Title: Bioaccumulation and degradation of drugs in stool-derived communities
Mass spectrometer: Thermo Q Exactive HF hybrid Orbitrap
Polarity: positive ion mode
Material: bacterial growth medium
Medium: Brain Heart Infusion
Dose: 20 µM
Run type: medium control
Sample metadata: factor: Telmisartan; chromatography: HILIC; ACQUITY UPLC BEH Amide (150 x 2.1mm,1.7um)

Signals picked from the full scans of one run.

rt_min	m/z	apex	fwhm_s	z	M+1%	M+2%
1.63	338.080	1.1e6	7	-	-	-
1.63	232.145	9.1e5	8	-	-	-
1.63	343.059	8.4e5	7	-	-	-
1.63	374.174	7.9e5	7	-	-	-
1.63	60.783	6.4e5	5	-	-	-
1.63	364.223	6.1e5	4	-	-	-
1.63	103.055	5.7e5	5	-	-	-
1.63	376.187	5.1e5	9	-	-	-
1.63	244.131	4.5e5	7	-	-	-
1.63	176.107	3.9e5	8	-	-	-
1.63	379.107	3.8e5	7	-	-	-
1.63	645.322	3.4e5	6	-	-	-
1.63	136.056	3.1e6	5	-	-	-
1.63	195.113	1.9e6	5	1	11	-
1.63	165.102	1.4e6	6	1	13	-
1.63	277.013	1.1e6	5	-	-	-
1.63	315.145	1.1e6	7	-	-	-
1.63	428.214	1.1e6	3	-	-	-
1.63	284.161	9.4e5	5	-	-	-
1.63	113.108	9.1e5	9	-	-	-
1.63	119.035	8.9e5	8	-	-	-
1.63	155.118	7.8e5	7	-	-	-
1.63	360.213	6.8e5	21	-	-	-
1.63	117.066	5.9e5	4	-	-	-
1.63	315.170	4.6e5	4	-	-	-
1.63	60.784	4.6e5	6	-	-	-
1.63	538.324	3.9e5	5	-	-	-
1.63	98.072	3.4e5	8	-	-	-
1.63	383.167	3.3e5	5	-	-	-
1.64	136.067	2.2e6	6	-	-	-
1.64	98.512	1.9e6	12	-	-	-
1.64	507.243	1.5e6	3	1	23	-
1.64	136.070	1.1e6	5	-	-	-
1.64	136.052	9.1e5	3	-	-	-
1.64	235.987	6.9e5	5	-	-	-
1.64	539.180	6.3e5	5	1	32	-
1.64	287.070	4.8e5	7	-	-	-
1.65	354.134	3.5e6	3	1	12	-
1.65	227.150	1.1e6	7	-	-	-
1.65	340.169	8.2e5	3	-	-	-
1.65	136.507	5.3e5	4	-	-	-
1.65	135.618	4.6e5	4	-	-	-
1.65	146.097	3.7e5	4	-	-	-
1.65	166.072	3.5e5	5	-	-	-
1.65	352.173	3.2e5	5	-	-	-
1.66	136.032	1.8e6	6	-	-	-
1.66	267.170	7.7e5	6	-	-	-
1.66	158.093	6.4e5	4	-	-	-
1.66	99.056	4.9e5	5	-	-	-
1.66	482.134	3.3e5	3	-	-	-
1.66	88.112	4.4e6	2	-	-	-
1.66	97.076	3.2e6	6	-	-	-
1.66	118.065	2.9e6	30	-	-	-
1.66	379.173	2.6e6	2	1	19	-
1.66	169.061	2.1e6	4	-	-	-
1.66	171.113	9.7e5	6	-	-	-
1.66	115.087	7.1e5	5	-	-	-
1.66	285.144	6.4e5	5	-	-	-
1.66	253.155	5.5e5	5	-	-	-
1.66	541.123	5.4e5	3	-	-	-
1.66	147.113	3.8e5	6	-	-	-
1.66	69.045	3.2e5	6	-	-	-
1.67	60.045	3.8e6	13	-	-	-
1.67	111.056	3.3e6	15	-	-	-
1.67	258.135	1.6e6	2	-	-	-
1.67	241.062	8.9e5	3	-	-	-
1.67	281.033	7.6e5	4	-	-	-
1.67	536.308	5.7e5	5	-	-	-
1.67	189.113	5.2e5	6	-	-	-
1.67	415.198	5.0e5	5	-	-	-
1.67	95.050	4.9e5	5	-	-	-
1.67	195.123	4.1e5	36	-	-	-
1.67	207.113	3.4e5	6	-	-	-
1.67	273.084	4.3e6	2	1	10	-
1.67	86.097	3.2e6	2	-	-	-
1.67	155.082	3.0e6	6	-	-	-
1.67	229.118	2.4e6	7	-	-	-
1.67	345.002	1.4e6	4	-	-	-
1.67	192.159	1.2e6	7	-	-	-
1.67	217.118	1.1e6	11	-	-	-
1.67	225.160	1.0e6	6	-	-	-
1.67	215.102	9.8e5	5	-	-	-
1.67	179.118	9.5e5	8	-	-	-
1.67	264.138	8.1e5	4	-	-	-
1.67	216.102	5.8e5	3	-	-	-
1.67	140.071	5.8e5	6	-	-	-
1.67	457.265	5.0e5	5	-	-	-
1.67	377.100	4.9e5	2	-	-	-
1.67	302.171	4.8e5	8	-	-	-
1.67	192.102	4.1e5	3	-	-	-
1.67	194.081	3.9e5	26	-	-	-
1.67	381.049	3.5e5	3	-	-	-
1.68	278.114	2.4e6	5	1	13	-
1.68	113.035	2.1e6	4	-	-	-
1.68	213.123	1.4e6	24	1	16	-
1.68	295.066	1.2e6	3	-	-	-
1.68	175.002	1.1e6	3	-	-	-
1.68	245.077	8.8e5	4	-	-	-
1.68	277.997	7.2e5	4	-	-	-
1.68	340.023	6.2e5	4	-	-	-
1.68	185.128	5.1e5	6	-	-	-
1.68	210.135	4.4e5	3	-	-	-
1.68	355.118	4.0e5	2	-	-	-
1.68	180.102	3.6e5	6	-	-	-
1.69	110.020	3.8e6	14	-	-	-
1.69	102.103	2.8e6	4	-	-	-
1.69	138.043	2.7e6	4	-	-	-
1.69	120.056	2.6e6	4	-	-	-
1.69	118.123	1.6e6	6	-	-	-
1.69	236.971	1.1e6	4	-	-	-
1.69	128.082	1.0e6	4	-	-	-
1.69	302.114	8.3e5	4	-	-	-
1.69	188.165	5.4e5	9	-	-	-
1.69	221.128	4.4e5	4	-	-	-
1.69	186.149	3.3e5	23	-	-	-
1.69	182.104	1.4e6	3	-	-	-
1.69	170.092	8.7e5	4	-	-	-
1.69	486.176	8.5e5	3	-	-	-
1.69	259.079	7.1e5	3	-	-	-
1.69	133.061	4.0e5	3	-	-	-
1.70	146.071	3.0e6	4	-	-	-
1.70	144.081	2.1e6	4	-	-	-
1.70	100.112	2.1e6	6	-	-	-
1.70	284.139	1.8e6	6	-	-	-
1.70	211.144	1.3e6	11	-	-	-
1.70	161.107	7.3e5	3	-	-	-
1.70	566.093	7.2e5	2	-	-	-
1.70	237.097	6.5e5	3	-	-	-
1.70	110.522	5.6e5	3	-	-	-
1.70	297.145	4.8e5	3	-	-	-
1.70	119.016	3.5e5	4	-	-	-
1.70	230.122	3.4e5	6	-	-	-
1.70	101.034	3.3e5	2	-	-	-
1.71	254.123	2.0e6	4	-	-	-
1.71	458.062	1.3e6	2	-	-	-
1.71	269.338	8.0e5	5	-	-	-
1.71	266.879	7.8e5	4	-	-	-
1.71	282.155	7.1e5	3	-	-	-
1.71	163.060	6.1e5	4	-	-	-
1.71	130.159	5.7e5	11	-	-	-
1.71	152.071	5.7e5	4	-	-	-
1.71	89.507	5.6e5	4	-	-	-
1.71	222.085	5.3e5	4	-	-	-
1.71	236.150	4.0e5	2	-	-	-
1.71	451.161	3.6e5	3	-	-	-
1.71	279.159	3.3e5	9	-	-	-
1.71	67.026	4.2e6	4	-	-	-
1.71	158.027	1.3e6	25	-	-	-
1.71	144.113	7.3e5	3	-	-	-
1.71	163.087	6.7e5	4	-	-	-
1.71	67.276	6.6e5	4	-	-	-
1.71	145.061	5.0e5	3	-	-	-
1.71	131.060	4.4e5	2	-	-	-
1.72	467.200	9.8e5	4	-	-	-
1.72	350.156	8.4e5	4	-	-	-
1.72	319.161	8.3e5	3	-	-	-
1.72	130.050	5.1e5	8	-	-	-
1.72	212.074	4.2e5	3	-	-	-
1.73	522.103	2.0e6	3	-	-	-
1.73	589.120	1.2e6	3	-	-	-
1.73	103.131	9.7e5	18	-	-	-
1.73	534.103	5.8e5	2	-	-	-
1.73	178.073	3.4e5	4	-	-	-
1.73	215.093	4.1e6	42	-	-	-
1.73	128.107	3.3e6	5	-	-	-
1.73	368.029	3.0e6	5	-	-	-
1.73	98.512	2.6e6	9	-	-	-
1.73	160.108	1.8e6	4	-	-	-
1.73	136.076	1.4e6	4	-	-	-
1.73	213.087	1.2e6	4	-	-	-
1.73	113.725	1.2e6	4	-	-	-
1.73	313.162	1.1e6	4	-	-	-
1.73	150.058	5.6e5	4	-	-	-
1.73	301.155	4.2e5	7	-	-	-
1.74	116.144	2.6e6	15	-	-	-
1.74	363.050	1.9e6	7	-	-	-
1.74	201.087	1.6e6	3	-	-	-
1.74	229.097	1.1e6	7	-	-	-
1.74	245.128	9.9e5	4	-	-	-
1.74	195.161	9.6e5	3	-	-	-
1.74	296.033	8.5e5	5	-	-	-
1.74	269.186	7.8e5	4	-	-	-
1.74	271.112	7.4e5	4	-	-	-
1.74	186.124	6.9e5	4	-	-	-
1.74	86.072	6.5e5	2	-	-	-
1.75	230.144	3.3e6	4	-	-	-
1.75	67.277	5.2e5	5	-	-	-
1.75	435.082	1.9e6	3	-	-	-
1.75	136.048	1.2e6	5	-	-	-
1.75	193.064	7.4e5	4	-	-	-
1.75	635.161	6.3e5	2	-	-	-
1.76	216.086	2.2e6	43	-	-	-
1.76	141.001	1.2e6	18	-	-	-
1.76	440.109	9.8e5	2	-	-	-
1.76	327.050	8.5e5	3	-	-	-
1.76	100.087	7.1e5	4	-	-	-
1.77	309.228	6.2e5	4	-	-	-
1.77	255.018	1.0e6	4	-	-	-
1.77	197.140	6.1e5	2	-	-	-
1.78	199.189	1.3e6	69	-	-	-
1.78	261.145	1.2e6	5	-	-	-
1.78	127.087	8.8e5	4	-	-	-
1.78	170.129	7.4e5	4	-	-	-
1.78	130.087	5.2e5	3	-	-	-
1.79	89.042	3.9e6	3	-	-	-
1.79	106.069	2.8e6	3	-	-	-
1.79	292.129	1.1e6	3	-	-	-
1.79	104.405	2.9e6	2	-	-	-
1.79	102.092	2.9e6	5	-	-	-
1.79	103.810	2.8e6	2	-	-	-
1.79	103.809	1.6e6	4	-	-	-
1.79	104.407	1.5e6	5	-	-	-
1.79	164.057	6.4e5	2	-	-	-
1.80	312.192	2.3e6	4	-	-	-
1.80	246.170	4.1e5	4	-	-	-
1.81	188.128	4.5e6	7	-	-	-
1.81	328.916	9.2e5	4	-	-	-
1.81	112.087	8.3e5	3	-	-	-
1.81	207.207	3.9e6	2	-	-	-
1.81	81.034	2.5e6	3	-	-	-
1.81	148.114	7.7e5	4	-	-	-
1.81	186.981	6.6e5	7	-	-	-
1.82	60.081	1.8e6	4	-	-	-
1.82	123.092	5.7e5	9	-	-	-
1.83	247.119	7.7e5	4	-	-	-
1.83	289.012	5.8e5	3	-	-	-
1.83	273.145	6.1e5	2	-	-	-
1.83	200.996	4.8e5	5	-	-	-
1.83	330.039	4.2e5	2	-	-	-
1.84	251.176	1.8e6	3	1	23	-
1.84	147.113	6.8e5	7	-	-	-
1.85	72.081	4.4e6	3	-	-	-
1.85	85.076	4.1e6	3	-	-	-
1.85	190.108	2.3e6	9	-	-	-
1.85	156.102	1.3e6	2	-	-	-
1.85	272.161	7.2e5	2	-	-	-
1.85	187.087	6.4e5	2	-	-	-
1.85	146.980	5.1e5	4	-	-	-
1.85	235.144	3.7e5	4	-	-	-
1.85	214.119	2.7e6	2	1	17	-
1.85	186.076	2.6e6	3	-	-	-
1.85	747.372	2.5e6	5	1	46	-
1.85	180.102	2.0e6	2	-	-	-
1.85	285.160	1.3e6	3	-	-	-
1.85	208.181	1.2e6	2	-	-	-
1.85	181.988	7.7e5	13	-	-	-
1.85	311.106	7.7e5	2	-	-	-
1.85	390.176	7.3e5	3	-	-	-
1.85	164.136	6.9e5	30	-	-	-
1.85	212.103	6.0e5	7	-	-	-
1.85	485.309	5.6e5	2	-	-	-
1.85	212.092	4.9e5	3	-	-	-
1.85	248.113	4.1e5	4	-	-	-
1.85	189.087	3.9e5	2	-	-	-
1.85	270.095	3.7e5	2	-	-	-
1.85	247.144	3.3e5	2	-	-	-
1.85	247.129	3.2e5	4	-	-	-
1.86	230.102	4.3e6	4	1	14	-
1.86	272.128	8.4e5	2	-	-	-
1.86	221.129	6.3e5	7	-	-	-
1.86	170.093	6.2e5	2	-	-	-
1.86	175.119	5.4e5	10	-	-	-
1.86	510.293	5.0e5	3	-	-	-
1.87	197.129	3.5e6	3	1	14	-
1.87	158.093	1.7e6	2	-	-	-
1.87	313.212	5.1e5	3	-	-	-
1.87	98.072	4.5e5	3	-	-	-
1.87	609.361	3.9e5	2	-	-	-
1.87	604.301	3.3e5	2	-	-	-
1.87	168.102	1.6e6	3	-	-	-
1.87	86.061	9.0e5	11	-	-	-
1.87	267.171	5.4e5	3	-	-	-
1.87	198.113	4.8e5	3	-	-	-
1.87	181.097	3.9e5	5	-	-	-
1.88	84.081	4.0e6	4	-	-	-
1.88	151.075	2.2e6	3	-	-	-
1.88	182.081	1.1e6	6	-	-	-
1.88	126.055	8.8e5	17	-	-	-
1.88	487.276	6.8e5	3	-	-	-
1.88	413.240	6.0e5	5	-	-	-
1.88	307.144	4.4e5	3	-	-	-
1.88	252.171	3.7e5	4	-	-	-
1.88	331.198	3.6e5	4	-	-	-
1.88	249.160	3.4e5	3	-	-	-
1.89	90.055	3.8e6	18	-	-	-
1.89	378.239	1.1e6	5	1	21	-
1.89	261.124	9.1e5	3	1	18	-
1.89	489.308	7.8e5	4	1	36	-
1.89	220.108	7.3e5	2	-	-	-
1.89	130.087	7.0e5	8	-	-	-
1.89	354.166	5.0e5	5	-	-	-
1.89	624.247	4.9e5	5	-	-	-
1.89	243.145	4.4e5	5	-	-	-
1.89	100.112	4.4e5	10	-	-	-
1.89	325.187	3.7e5	3	-	-	-
1.89	244.202	3.4e5	2	-	-	-
1.89	269.186	3.6e6	6	1	17	-
1.89	176.092	1.3e6	6	-	-	-
1.89	310.213	1.0e6	3	-	-	-
1.89	264.113	9.6e5	2	-	-	-
1.89	293.113	9.6e5	2	-	-	-
1.89	305.150	8.4e5	3	-	-	-
1.89	457.339	8.4e5	3	-	-	-
1.89	416.323	7.3e5	4	-	-	-
1.89	219.113	5.8e5	6	-	-	-
1.89	521.225	4.0e5	2	-	-	-
1.89	200.103	3.9e5	3	-	-	-
1.89	651.371	3.9e5	2	-	-	-
1.89	139.988	3.4e5	7	-	-	-
1.89	92.037	3.3e5	15	-	-	-
1.89	261.090	3.3e5	3	-	-	-
1.89	343.129	3.2e5	3	-	-	-
1.90	505.230	2.4e6	3	1	28	-
1.90	275.103	1.3e6	2	-	-	-
1.90	155.082	1.1e6	2	-	-	-
1.90	542.283	1.0e6	3	1	24	-
1.90	271.144	8.8e5	3	-	-	-
1.90	568.298	8.6e5	3	1	24	-
1.90	127.087	7.8e5	2	-	-	-
1.90	398.240	7.6e5	5	-	-	-
1.90	229.108	6.5e5	3	-	-	-
1.90	590.283	5.7e5	3	1	45	-
1.90	347.197	5.5e5	3	-	-	-
1.90	372.225	4.8e5	3	-	-	-
1.90	372.213	4.8e5	4	-	-	-
1.90	328.187	4.8e5	4	-	-	-
1.90	304.174	4.2e5	6	-	-	-
1.90	265.118	4.1e5	6	-	-	-
1.90	503.253	4.0e5	4	-	-	-
1.90	360.213	3.6e5	6	-	-	-
1.90	129.066	3.6e5	7	-	-	-
1.90	326.171	3.6e5	8	-	-	-
1.90	369.214	3.3e5	5	-	-	-
1.91	324.203	1.6e6	4	1	19	-
1.91	520.241	8.2e5	3	-	-	-
1.91	586.382	7.2e5	3	-	-	-
1.91	399.224	6.0e5	7	-	-	-
1.91	382.184	5.9e5	3	-	-	-
1.91	140.107	5.8e5	4	-	-	-
1.91	224.128	5.4e5	5	-	-	-
1.91	230.116	4.9e5	5	-	-	-
1.91	180.113	4.4e5	3	-	-	-
1.91	225.160	3.4e5	10	-	-	-
1.91	239.150	3.3e5	3	-	-	-
1.91	394.184	3.3e5	2	-	-	-
1.91	84.045	3.2e5	2	-	-	-
1.91	273.160	4.6e6	3	1	18	-
1.91	232.154	2.1e6	3	1	12	-
1.91	237.160	1.3e6	4	1	18	-
1.91	501.271	9.0e5	3	-	-	-
1.91	455.323	9.0e5	4	1	38	-
1.91	113.071	7.8e5	3	-	-	-
1.91	511.149	6.9e5	3	-	-	-
1.91	324.129	6.3e5	4	-	-	-
1.91	370.070	5.9e5	5	-	-	-
1.91	196.145	5.2e5	3	-	-	-
1.91	431.266	4.7e5	4	-	-	-
1.91	478.267	4.1e5	1	-	-	-
1.91	256.134	3.8e5	2	-	-	-
1.91	136.076	3.7e5	5	-	-	-
1.92	120.081	2.1e6	5	-	-	-
1.92	507.282	2.1e6	3	1	25	-
1.92	153.041	2.1e6	3	-	-	-
1.92	134.071	1.7e6	3	-	-	-
1.92	169.257	1.2e6	2	-	-	-
1.92	479.212	1.2e6	3	1	22	-
1.92	324.064	1.1e6	6	-	-	-
1.92	287.172	1.1e6	3	-	-	-
1.92	270.145	1.0e6	5	-	-	-
1.92	329.043	9.0e5	5	-	-	-
1.92	68.130	7.7e5	3	-	-	-
1.92	66.116	7.3e5	3	-	-	-
1.92	110.060	7.1e5	3	-	-	-
1.92	275.139	6.5e5	3	-	-	-
1.92	312.130	4.7e5	3	-	-	-
1.92	251.101	4.7e5	4	-	-	-
1.92	581.366	4.3e5	3	-	-	-
1.92	84.126	4.1e5	2	-	-	-
1.93	365.182	3.8e6	3	1	23	-
1.93	206.085	1.9e6	3	1	12	-
1.93	128.107	1.8e6	4	-	-	-
1.93	427.219	1.8e6	4	1	21	-
1.93	211.108	6.8e5	5	-	-	-
1.93	203.049	6.8e5	5	-	-	-
1.93	266.187	6.5e5	4	-	-	-
1.93	406.197	5.1e5	3	-	-	-
1.93	261.145	4.8e5	4	-	-	-
1.93	188.139	4.3e5	2	-	-	-
1.93	701.387	3.7e5	3	-	-	-
1.93	339.167	3.7e5	5	-	-	-
1.93	269.132	3.5e5	4	-	-	-
1.93	449.201	3.5e5	4	-	-	-
1.94	222.171	4.2e6	2	1	8	-
1.94	138.091	3.9e6	3	1	11	-
1.94	473.276	3.8e6	3	1	30	-
1.94	203.103	3.4e6	4	1	9	-
1.94	264.134	1.8e6	5	1	17	-
1.94	205.064	1.8e6	3	1	9	-
1.94	479.262	1.4e6	2	-	-	-
1.94	231.134	9.9e5	8	-	-	-
